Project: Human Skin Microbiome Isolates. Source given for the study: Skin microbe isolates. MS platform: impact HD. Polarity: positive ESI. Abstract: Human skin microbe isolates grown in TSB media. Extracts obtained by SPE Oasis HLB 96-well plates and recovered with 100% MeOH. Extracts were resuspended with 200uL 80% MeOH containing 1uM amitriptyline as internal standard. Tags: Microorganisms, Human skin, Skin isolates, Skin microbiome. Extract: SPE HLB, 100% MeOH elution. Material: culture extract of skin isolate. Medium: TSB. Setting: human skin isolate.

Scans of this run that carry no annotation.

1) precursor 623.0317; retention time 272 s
540.0039 : 100, 623.0315 : 98, 477.9858 : 40, 558.0155 : 35, 393.9635 : 23, 475.9895 : 23
455.9826 : 20, 413.9701 : 16, 415.9656 : 16, 331.9435 : 14, 351.9500 : 10, 541.0049 : 9
289.9310 : 8, 457.9781 : 7, 353.9468 : 5, 373.9562 : 5, 269.9235 : 4, 290.9155 : 4
333.9396 : 4

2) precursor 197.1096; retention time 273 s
154.0508 : 100, 98.0309 : 47, 70.0313 : 42, 124.0854 : 33, 169.1126 : 25, 197.1103 : 25
153.0437 : 17, 72.0483 : 15, 141.1143 : 14, 95.0206 : 10, 111.9990 : 9, 121.0004 : 8
149.0369 : 7, 137.0489 : 7, 152.0834 : 6, 98.9482 : 6, 180.0812 : 5, 167.0006 : 5
153.1181 : 5, 168.9561 : 5, 155.0553 : 4

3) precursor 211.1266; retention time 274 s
211.1260 : 100, 154.0514 : 97, 138.1031 : 84, 70.0322 : 83, 98.0306 : 83, 114.0642 : 48
86.0656 : 46, 183.1302 : 36, 153.0430 : 24, 130.9762 : 17, 127.0600 : 16, 72.0111 : 15
111.9990 : 13, 139.1078 : 12, 148.9870 : 12, 155.1323 : 11, 166.1002 : 11, 194.0968 : 10
110.0327 : 10, 135.0001 : 10, 69.0349 : 9, 137.0464 : 9, 209.1075 : 7, 156.0573 : 6
92.9898 : 6, 197.1070 : 6

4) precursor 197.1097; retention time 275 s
154.0510 : 100, 98.0309 : 52, 70.0315 : 43, 124.0862 : 42, 197.1096 : 36, 121.0018 : 35
95.0197 : 21, 169.1123 : 18, 153.0439 : 18, 72.0469 : 15, 149.0368 : 11, 141.1151 : 9
100.0446 : 8, 130.9785 : 7, 149.0858 : 7, 152.0830 : 7, 137.0470 : 7, 92.9935 : 6
155.0529 : 6, 109.0705 : 6, 167.0445 : 6, 170.1143 : 6, 111.9992 : 5, 136.9974 : 5
195.0939 : 4, 169.0770 : 4, 125.0480 : 4, 98.9918 : 4

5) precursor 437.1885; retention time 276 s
437.1883 : 100, 397.1740 : 17, 303.1105 : 4, 398.1816 : 3, 415.1864 : 3, 203.1626 : 3
148.9870 : 2, 384.2042 : 1, 70.0329 : 1

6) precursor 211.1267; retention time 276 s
154.0507 : 100, 138.1038 : 78, 98.0304 : 70, 211.1267 : 67, 70.0313 : 59, 183.1292 : 42
114.0646 : 40, 86.0655 : 25, 153.0436 : 21, 130.9756 : 15, 111.9995 : 14, 155.1324 : 13
110.0326 : 13, 209.1117 : 12, 155.0575 : 11, 127.0603 : 10, 148.9887 : 10, 121.0045 : 9
140.1187 : 8, 72.0129 : 8, 152.0480 : 6, 169.0764 : 6, 72.0482 : 6, 194.0970 : 6
165.0512 : 5, 71.0349 : 5, 115.0671 : 5, 94.0411 : 4

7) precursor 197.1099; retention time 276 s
154.0507 : 100, 98.0310 : 58, 70.0316 : 55, 197.1090 : 39, 124.0861 : 38, 169.1121 : 38
72.0474 : 24, 121.0014 : 20, 153.0440 : 16, 95.0198 : 15, 141.1140 : 13, 126.0524 : 12
100.0468 : 9, 148.9875 : 8, 137.0466 : 8, 130.9783 : 6, 136.0746 : 6, 155.0553 : 6
99.0374 : 5, 195.0978 : 5, 112.0873 : 5, 180.0826 : 5, 149.0371 : 4, 132.9326 : 4
109.0623 : 4

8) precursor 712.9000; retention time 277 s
231.0636 : 100, 86.0659 : 51, 417.1371 : 51, 302.1053 : 45, 201.1054 : 39, 286.1281 : 31
247.0584 : 30, 129.0765 : 29, 176.0178 : 24, 199.1602 : 24, 399.1248 : 23, 258.0958 : 21
229.1010 : 20, 187.1242 : 19, 203.0673 : 15, 159.0687 : 15, 232.0654 : 15, 143.0573 : 14
422.2695 : 13, 385.2023 : 12, 342.2012 : 12, 300.1422 : 11, 284.1469 : 11, 274.1074 : 11
227.1584 : 11, 226.1046 : 10, 233.0605 : 10, 318.1046 : 9

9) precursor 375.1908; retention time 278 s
358.1881 : 100, 375.1912 : 99, 343.1644 : 50, 359.1902 : 25, 211.0611 : 18, 344.1679 : 14
319.1262 : 11, 130.9763 : 8, 179.0325 : 7, 154.9933 : 7, 148.9886 : 6, 360.1898 : 6
302.1232 : 6, 195.0655 : 5, 212.0639 : 4, 287.0966 : 4, 223.0315 : 4, 345.1669 : 3
138.9965 : 3, 126.9958 : 2, 166.9994 : 2, 263.0585 : 2, 321.1255 : 2, 358.1341 : 2
162.0858 : 2, 176.9837 : 1, 320.1339 : 1, 149.0735 : 1

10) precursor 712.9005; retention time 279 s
231.0633 : 100, 302.1055 : 51, 86.0656 : 51, 417.1351 : 44, 201.1052 : 40, 129.0770 : 37
229.1000 : 28, 286.1280 : 24, 247.0595 : 24, 284.1472 : 23, 176.0173 : 23, 399.1251 : 21
258.0931 : 20, 203.0678 : 16, 187.1242 : 16, 232.0675 : 16, 385.2005 : 15, 300.1487 : 14
418.1430 : 13, 219.0629 : 13, 318.1004 : 13, 143.0590 : 11, 422.2694 : 11, 161.0713 : 10
342.1920 : 10, 189.0678 : 10, 664.4166 : 9, 199.1603 : 9

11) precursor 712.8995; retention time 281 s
231.0636 : 100, 201.1048 : 85, 86.0656 : 78, 417.1358 : 71, 302.1056 : 66, 129.0768 : 49
229.1022 : 45, 286.1262 : 42, 284.1471 : 33, 247.0599 : 30, 176.0178 : 29, 258.0950 : 26
418.1409 : 25, 199.1623 : 25, 300.1453 : 24, 399.1237 : 24, 203.0672 : 22, 159.0695 : 18
187.1263 : 18, 422.2709 : 18, 318.0978 : 17, 530.2241 : 17, 385.2010 : 16, 274.1057 : 16
173.1076 : 15, 275.1968 : 14, 219.0628 : 14, 243.1322 : 13

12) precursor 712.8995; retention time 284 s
231.0632 : 100, 417.1367 : 63, 201.1046 : 63, 86.0656 : 61, 302.1043 : 54, 129.0768 : 48
247.0598 : 35, 284.1491 : 34, 286.1283 : 32, 229.1019 : 26, 258.0926 : 23, 176.0162 : 21
300.1464 : 20, 399.1276 : 20, 199.1604 : 19, 187.1257 : 17, 189.0684 : 17, 342.1946 : 15
232.0674 : 15, 203.0647 : 14, 84.0485 : 14, 433.1329 : 13, 159.0704 : 13, 226.1059 : 12
303.1083 : 12, 171.0567 : 11, 274.1055 : 11, 187.0505 : 11

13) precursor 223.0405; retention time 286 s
208.9938 : 100, 207.0134 : 89, 190.9826 : 87, 169.0132 : 26, 210.9929 : 20, 209.9933 : 16
191.9826 : 14, 196.9577 : 13, 166.9994 : 12, 148.9898 : 12, 132.9903 : 11, 130.9739 : 11
73.0137 : 10, 74.9932 : 10, 167.0368 : 10, 189.0020 : 7, 208.0167 : 7, 180.9644 : 6
192.9774 : 6, 214.9703 : 6

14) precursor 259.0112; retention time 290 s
130.9765 : 100, 148.9885 : 50, 167.0016 : 28, 98.9461 : 11, 166.9557 : 10, 112.9630 : 9
184.9696 : 7, 223.0308 : 6, 124.0881 : 5, 197.1128 : 5, 211.0334 : 5, 100.9602 : 4

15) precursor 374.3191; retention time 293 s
255.2172 : 100, 256.2196 : 13, 130.9759 : 11, 148.9885 : 8, 223.0333 : 7, 98.9457 : 2
167.0000 : 2, 374.3221 : 2, 120.0751 : 2, 95.0567 : 2, 112.9633 : 2, 333.1620 : 1
149.9933 : 1

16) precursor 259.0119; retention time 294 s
130.9768 : 100, 148.9890 : 74, 167.0013 : 18, 112.9619 : 10, 98.9457 : 9, 149.9930 : 7
134.9700 : 6, 116.9584 : 6, 185.0154 : 6, 166.9553 : 6, 118.9763 : 5, 131.9780 : 5

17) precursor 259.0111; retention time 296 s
130.9758 : 100, 148.9901 : 56, 167.0025 : 23, 112.9644 : 18, 98.9468 : 17, 100.9626 : 13
166.9555 : 9, 118.9745 : 6, 185.0110 : 5

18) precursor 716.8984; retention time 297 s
176.0166 : 100, 201.1057 : 99, 231.0629 : 95, 86.0656 : 94, 247.0591 : 92, 129.0776 : 66
286.1278 : 56, 229.1008 : 53, 417.1372 : 47, 187.1241 : 40, 302.1054 : 40, 318.1030 : 39
258.0930 : 38, 284.1495 : 37, 433.1356 : 36, 300.1403 : 30, 287.1332 : 25, 415.1207 : 22
275.1964 : 22, 385.1989 : 22, 399.1256 : 22, 303.1102 : 21, 228.1559 : 21, 199.1625 : 20
243.1287 : 20, 664.4188 : 20, 232.0682 : 20, 227.1582 : 19

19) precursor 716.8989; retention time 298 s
231.0636 : 100, 247.0586 : 66, 176.0171 : 65, 201.1053 : 63, 86.0655 : 62, 129.0763 : 55
229.1019 : 40, 286.1273 : 36, 302.1043 : 35, 417.1378 : 28, 300.1436 : 24, 258.0935 : 22
219.0611 : 22, 318.1028 : 20, 187.1248 : 19, 159.0688 : 18, 199.1606 : 17, 284.1501 : 17
202.1093 : 15, 385.1993 : 14, 433.1314 : 14, 399.1289 : 14, 303.1070 : 13, 664.4076 : 13
143.0588 : 12, 530.2236 : 12, 173.1068 : 12, 275.1945 : 12

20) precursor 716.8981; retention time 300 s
231.0634 : 100, 86.0655 : 96, 247.0599 : 80, 176.0172 : 78, 201.1056 : 72, 129.0776 : 59
286.1283 : 44, 229.1019 : 42, 433.1306 : 40, 284.1467 : 38, 258.0954 : 31, 219.0640 : 31
187.1266 : 28, 302.1045 : 25, 417.1375 : 25, 199.1615 : 25, 143.0574 : 24, 300.1509 : 22
399.1227 : 19, 232.0654 : 19, 290.1045 : 16, 422.2661 : 16, 369.1347 : 16, 189.0683 : 15
226.1015 : 15, 171.0565 : 15, 183.0916 : 15, 173.1082 : 14

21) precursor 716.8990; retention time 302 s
231.0626 : 100, 86.0654 : 79, 201.1046 : 77, 176.0166 : 61, 247.0593 : 58, 129.0773 : 54
229.1021 : 47, 286.1274 : 41, 284.1474 : 38, 417.1350 : 37, 433.1317 : 32, 302.1043 : 31
258.0919 : 29, 187.1235 : 29, 219.0641 : 25, 232.0688 : 20, 318.0984 : 19, 300.1436 : 17
199.1613 : 16, 243.1291 : 16, 422.2690 : 16, 189.0677 : 15, 369.1288 : 15, 399.1234 : 15
530.2237 : 13, 275.1924 : 13, 203.0671 : 12, 228.1561 : 12

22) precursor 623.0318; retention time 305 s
540.0037 : 100, 623.0317 : 91, 477.9853 : 38, 558.0146 : 32, 475.9894 : 24, 393.9636 : 23
455.9818 : 19, 413.9717 : 16, 415.9663 : 14, 331.9445 : 13, 351.9513 : 10, 541.0063 : 9
289.9299 : 8, 125.9658 : 5, 457.9781 : 5, 287.9348 : 5, 478.9862 : 4, 395.9586 : 4
290.9161 : 4, 373.9581 : 4, 329.9466 : 4, 291.9281 : 4, 333.9398 : 4, 353.9460 : 4
352.9352 : 4

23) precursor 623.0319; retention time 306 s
540.0037 : 100, 623.0322 : 80, 477.9857 : 40, 558.0155 : 33, 393.9634 : 25, 475.9892 : 22
455.9830 : 21, 413.9707 : 16, 415.9666 : 15, 331.9438 : 13, 351.9517 : 9, 541.0069 : 8
289.9315 : 8, 457.9789 : 7, 290.9154 : 6, 353.9479 : 5, 373.9569 : 5, 311.9373 : 5
287.9357 : 5, 333.9407 : 5, 125.9659 : 5, 269.9226 : 5, 478.9834 : 4, 329.9489 : 4
291.9277 : 4, 395.9597 : 4, 352.9357 : 4, 274.9189 : 4

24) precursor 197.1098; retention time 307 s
154.0513 : 100, 124.0851 : 42, 70.0318 : 40, 98.0304 : 37, 197.1092 : 28, 169.1117 : 27
72.0475 : 14, 153.0429 : 14, 141.1165 : 9, 112.0003 : 9, 100.0468 : 8, 155.0561 : 7
82.0343 : 6, 137.0457 : 5, 126.0519 : 5, 170.1142 : 4

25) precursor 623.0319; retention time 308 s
540.0043 : 100, 623.0317 : 87, 477.9856 : 39, 558.0147 : 33, 475.9892 : 23, 393.9639 : 22
455.9828 : 20, 413.9711 : 14, 415.9668 : 14, 331.9442 : 13, 351.9517 : 10, 541.0071 : 8
289.9307 : 8, 457.9791 : 6, 290.9154 : 5, 269.9244 : 5, 373.9569 : 5, 353.9464 : 5
287.9353 : 5, 291.9271 : 4, 125.9657 : 4, 333.9403 : 4, 274.9178 : 4, 311.9368 : 4
329.9490 : 4

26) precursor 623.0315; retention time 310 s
540.0039 : 100, 623.0316 : 88, 477.9848 : 42, 558.0141 : 36, 393.9640 : 26, 475.9897 : 26
455.9834 : 20, 413.9712 : 16, 415.9672 : 15, 331.9439 : 12, 351.9531 : 10, 541.0070 : 9
289.9314 : 7, 457.9785 : 6, 269.9232 : 6, 373.9571 : 6, 353.9469 : 5, 287.9356 : 5
125.9660 : 5, 290.9156 : 5, 329.9480 : 5, 395.9594 : 4, 333.9394 : 4, 291.9264 : 4
391.9668 : 4, 274.9189 : 4, 311.9359 : 4, 352.9356 : 4

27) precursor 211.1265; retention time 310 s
154.0513 : 100, 98.0303 : 82, 138.1031 : 64, 211.1257 : 44, 70.0325 : 39, 114.0630 : 37
183.1284 : 32, 86.0656 : 27, 155.1312 : 27, 153.0417 : 22, 166.1012 : 15, 155.0580 : 14
127.0592 : 12, 130.9779 : 8, 194.0998 : 7, 148.9898 : 6, 72.0130 : 6, 79.0209 : 5
126.0546 : 5

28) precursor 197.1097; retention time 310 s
154.0521 : 100, 98.0302 : 58, 124.0855 : 50, 197.1085 : 43, 70.0311 : 29, 141.1135 : 28
169.1115 : 25, 100.0474 : 22, 153.0437 : 18, 72.0477 : 15, 137.0474 : 7, 109.0568 : 6
92.9898 : 5, 195.0949 : 5, 111.9992 : 5

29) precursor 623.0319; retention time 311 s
540.0042 : 100, 623.0311 : 88, 477.9854 : 40, 558.0147 : 33, 475.9903 : 26, 393.9635 : 24
455.9830 : 19, 413.9709 : 15, 415.9662 : 15, 331.9432 : 14, 351.9511 : 12, 541.0068 : 10
289.9313 : 9, 457.9796 : 7, 373.9576 : 6, 353.9459 : 5, 287.9361 : 5, 269.9235 : 5
290.9173 : 5, 125.9660 : 5, 291.9273 : 5, 329.9476 : 4, 352.9376 : 4, 395.9597 : 4
333.9396 : 4, 478.9847 : 4

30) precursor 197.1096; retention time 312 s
154.0510 : 100, 124.0870 : 60, 70.0318 : 58, 98.0312 : 54, 153.0442 : 37, 197.1094 : 34
169.1126 : 28, 100.0461 : 25, 141.1122 : 20, 72.0482 : 19, 155.0581 : 13, 180.0782 : 11
110.0330 : 10, 112.0831 : 7, 82.0340 : 6, 92.9906 : 6, 150.9484 : 6

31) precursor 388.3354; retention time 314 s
283.2498 : 100, 132.0770 : 57, 284.2551 : 21, 388.3330 : 15, 114.0627 : 9, 88.0446 : 7
150.0897 : 6, 148.9892 : 4, 130.9764 : 3

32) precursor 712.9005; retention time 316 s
231.0633 : 100, 86.0657 : 48, 201.1056 : 43, 302.1053 : 43, 417.1376 : 38, 229.1019 : 31
286.1258 : 25, 258.0931 : 23, 129.0767 : 23, 284.1483 : 18, 187.1242 : 18, 399.1265 : 18
300.1447 : 15, 247.0606 : 14, 199.1620 : 14, 418.1386 : 11, 274.1099 : 11, 530.2299 : 11
159.0689 : 10, 189.0670 : 9, 203.0676 : 9, 385.2007 : 9, 176.0170 : 9, 303.1068 : 9
84.0504 : 8, 232.0666 : 8, 243.1291 : 8, 227.1593 : 8

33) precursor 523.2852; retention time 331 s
523.2844 : 100, 467.2175 : 10, 521.3123 : 7, 130.9804 : 4

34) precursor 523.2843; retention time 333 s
523.2841 : 100, 167.0021 : 6, 467.2141 : 4, 521.3063 : 4

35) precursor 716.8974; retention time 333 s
231.0635 : 100, 201.1046 : 82, 86.0654 : 56, 302.1054 : 40, 286.1269 : 35, 247.0598 : 35
417.1356 : 30, 129.0768 : 28, 258.0956 : 27, 229.1002 : 26, 284.1489 : 23, 199.1621 : 20
176.0177 : 19, 399.1274 : 18, 385.2003 : 18, 232.0648 : 17, 202.1059 : 16, 187.1258 : 16
116.0445 : 16, 303.1087 : 15, 189.0674 : 15, 159.0704 : 15, 433.1363 : 15, 274.1107 : 14
300.1439 : 12, 418.1429 : 12, 287.1308 : 12, 304.1036 : 12

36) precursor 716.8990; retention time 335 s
231.0630 : 100, 201.1049 : 72, 86.0656 : 56, 417.1338 : 42, 247.0600 : 41, 302.1067 : 33
176.0165 : 32, 286.1269 : 32, 258.0933 : 31, 311.2884 : 28, 229.1019 : 24, 189.0669 : 22
284.1510 : 21, 199.1630 : 20, 399.1306 : 20, 385.1986 : 17, 129.0746 : 17, 232.0655 : 16
300.1468 : 15, 433.1356 : 15, 418.1388 : 15, 628.2493 : 15, 233.0600 : 14, 243.1305 : 14
303.1071 : 14, 202.1067 : 14, 187.1267 : 13, 173.1081 : 13

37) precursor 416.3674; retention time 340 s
311.2837 : 100, 132.0769 : 81, 416.3681 : 27, 312.2871 : 26, 114.0631 : 9, 150.0885 : 8
251.0316 : 7, 133.0789 : 6, 70.0324 : 3, 313.2949 : 2, 151.0943 : 2, 307.1010 : 2
88.0449 : 2, 115.0672 : 2, 95.0558 : 1, 86.0656 : 1, 363.1659 : 1, 119.0602 : 1
71.0532 : 1

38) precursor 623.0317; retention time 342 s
540.0040 : 100, 623.0317 : 83, 477.9851 : 38, 558.0154 : 32, 393.9630 : 26, 455.9830 : 22
475.9902 : 22, 413.9709 : 15, 415.9664 : 14, 331.9433 : 12, 541.0060 : 11, 351.9505 : 8
289.9311 : 8, 457.9790 : 6, 290.9139 : 6, 269.9236 : 5, 287.9357 : 5, 329.9494 : 5
353.9454 : 5, 373.9563 : 5, 395.9593 : 5, 291.9265 : 4, 333.9403 : 4, 478.9838 : 4
274.9200 : 4, 125.9662 : 4, 311.9373 : 4, 309.9414 : 3

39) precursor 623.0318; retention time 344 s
540.0038 : 100, 623.0316 : 89, 477.9848 : 38, 558.0147 : 34, 393.9631 : 24, 475.9894 : 22
455.9827 : 20, 413.9706 : 16, 415.9669 : 14, 331.9432 : 14, 541.0057 : 10, 351.9520 : 8
457.9770 : 7, 289.9316 : 6, 290.9153 : 5, 353.9457 : 5, 269.9225 : 5, 291.9269 : 4
329.9477 : 4, 287.9360 : 4, 333.9402 : 4, 125.9652 : 4, 373.9578 : 4, 395.9588 : 4
478.9798 : 4

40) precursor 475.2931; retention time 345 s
251.0314 : 100, 307.0987 : 86, 363.1629 : 62, 308.0995 : 23, 364.1641 : 13, 252.0358 : 12
365.1703 : 4, 325.1078 : 3, 147.0953 : 3, 269.0438 : 3, 309.1053 : 3, 225.0263 : 2
381.1753 : 2, 419.2321 : 2

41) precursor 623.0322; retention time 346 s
540.0040 : 100, 623.0314 : 83, 477.9851 : 40, 558.0146 : 33, 393.9632 : 25, 475.9894 : 23
455.9826 : 20, 413.9710 : 15, 415.9662 : 14, 331.9437 : 13, 351.9514 : 10, 541.0065 : 9
289.9303 : 8, 457.9799 : 7, 290.9149 : 6, 269.9238 : 5, 353.9469 : 5, 395.9601 : 5
287.9347 : 5, 373.9561 : 4, 291.9275 : 4, 329.9471 : 4, 333.9400 : 4, 125.9659 : 4

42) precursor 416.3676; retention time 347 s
311.2839 : 100, 132.0764 : 59, 416.3672 : 18, 312.2881 : 17, 114.0648 : 16, 88.0446 : 10
119.0605 : 9, 133.0807 : 7, 307.1027 : 7, 150.0842 : 5

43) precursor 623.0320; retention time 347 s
540.0038 : 100, 623.0318 : 80, 477.9852 : 38, 558.0145 : 34, 393.9632 : 23, 475.9904 : 23
455.9820 : 20, 413.9694 : 15, 331.9444 : 14, 415.9662 : 14, 351.9511 : 10, 541.0070 : 9
289.9305 : 8, 457.9789 : 7, 269.9240 : 6, 287.9360 : 5, 353.9475 : 5, 329.9507 : 5
333.9391 : 5, 291.9267 : 5, 395.9606 : 4, 373.9557 : 4, 290.9153 : 4, 478.9826 : 4
125.9656 : 4, 349.9561 : 4, 311.9360 : 4

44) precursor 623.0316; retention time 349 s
540.0037 : 100, 623.0314 : 86, 477.9852 : 40, 558.0151 : 32, 475.9901 : 26, 455.9826 : 22
393.9639 : 22, 413.9692 : 16, 415.9670 : 14, 331.9438 : 13, 541.0071 : 10, 351.9505 : 9
289.9308 : 7, 457.9795 : 7, 395.9590 : 5, 353.9478 : 5, 373.9566 : 5, 290.9159 : 5
291.9269 : 5, 329.9473 : 4, 333.9395 : 4, 287.9345 : 4, 125.9660 : 4, 269.9234 : 4
478.9801 : 4

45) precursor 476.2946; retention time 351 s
251.0322 : 100, 307.0982 : 80, 476.2941 : 64, 363.1631 : 52, 474.2782 : 29, 308.1018 : 14
252.0361 : 11, 364.1673 : 10, 420.2294 : 6, 418.2167 : 3, 419.2250 : 3, 147.0928 : 2
174.9942 : 2, 269.0444 : 2, 305.1599 : 2, 421.2323 : 2, 309.1015 : 2, 325.1082 : 1
253.0341 : 1, 365.1699 : 1, 299.0490 : 1

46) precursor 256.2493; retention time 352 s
256.2488 : 100, 102.0626 : 14, 88.0455 : 13, 116.0807 : 7, 144.1152 : 3, 74.0264 : 2
95.0545 : 2, 158.1302 : 2, 130.0954 : 2, 172.1477 : 2, 200.1815 : 2, 100.0445 : 1

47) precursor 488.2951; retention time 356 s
488.2944 : 100, 432.2284 : 8, 433.2372 : 2, 376.1621 : 1, 358.1506 : 1, 363.1665 : 1
379.1600 : 1

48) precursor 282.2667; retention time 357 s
83.0541 : 100, 95.0557 : 72, 97.0724 : 72, 93.0403 : 68, 121.0747 : 63, 135.0933 : 63
111.0529 : 62, 97.0356 : 56, 100.0469 : 56, 240.2540 : 54, 107.0586 : 53, 69.0362 : 43
86.0293 : 43, 149.1108 : 42, 282.2656 : 40, 114.0642 : 40, 79.0223 : 34, 81.0380 : 33
125.0704 : 31, 109.0733 : 28, 139.0892 : 23, 247.2269 : 22, 111.0890 : 20, 128.0824 : 17
163.1260 : 16, 71.0542 : 16, 167.1226 : 16, 153.1048 : 15

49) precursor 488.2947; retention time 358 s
488.2945 : 100, 432.2302 : 6, 433.2378 : 5, 434.2474 : 3, 149.0748 : 2, 179.0487 : 2
380.1595 : 2

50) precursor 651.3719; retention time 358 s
651.3713 : 100, 595.3145 : 5, 279.1436 : 2, 483.2345 : 2, 353.2603 : 1

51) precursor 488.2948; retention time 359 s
488.2935 : 100, 432.2309 : 11, 433.2340 : 3, 434.2426 : 2, 311.2870 : 1, 149.0729 : 1
171.0500 : 1, 379.1645 : 1, 324.0991 : 1
